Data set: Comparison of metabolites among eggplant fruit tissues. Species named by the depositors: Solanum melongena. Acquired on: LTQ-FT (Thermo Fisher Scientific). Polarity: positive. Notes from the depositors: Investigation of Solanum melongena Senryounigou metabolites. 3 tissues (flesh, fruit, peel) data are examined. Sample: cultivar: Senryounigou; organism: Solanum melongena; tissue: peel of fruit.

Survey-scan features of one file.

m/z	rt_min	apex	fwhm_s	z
1118.776	13.35	1.0e3	46	-
166.086	13.35	8.8e2	17	-
266.232	13.35	8.7e2	98	-
552.355	13.35	8.5e2	28	-
376.019	13.39	1.2e3	30	-
611.288	13.39	9.0e2	49	-
773.215	13.39	8.3e2	22	-
380.022	13.44	7.9e2	45	-
1118.859	13.44	4.7e2	57	-
253.157	13.48	2.3e3	16	-
253.150	13.48	1.7e3	11	-
1139.568	13.48	9.2e2	29	-
376.032	13.48	8.6e2	94	-
1140.746	13.48	7.8e2	40	-
810.326	13.53	1.3e3	33	-
488.239	13.53	7.0e2	37	-
405.197	13.53	6.9e2	16	-
625.261	13.53	3.8e2	36	-
249.206	13.57	1.1e3	19	-
377.044	13.57	8.3e2	16	-
1142.663	13.57	7.1e2	27	-
166.086	13.62	1.2e3	13	-
1119.779	13.66	7.5e2	52	1
610.310	13.66	5.1e2	54	-
376.019	13.71	1.3e3	35	-
166.086	13.71	1.3e3	43	-
1140.704	13.71	1.1e3	98	-
251.130	13.71	7.1e2	27	-
251.133	13.75	1.7e3	10	-
251.141	13.79	3.3e3	10	-
570.267	13.79	2.1e3	10	-
251.143	13.79	2.0e3	13	-
251.145	13.79	8.1e2	13	-
166.086	13.84	1.6e3	21	-
207.113	13.84	1.2e3	35	-
626.280	13.84	9.1e2	51	-
389.159	13.88	1.9e3	16	2
485.213	13.97	1.0e3	14	-
603.219	14.02	1.6e3	14	-
646.236	14.02	1.6e3	19	-
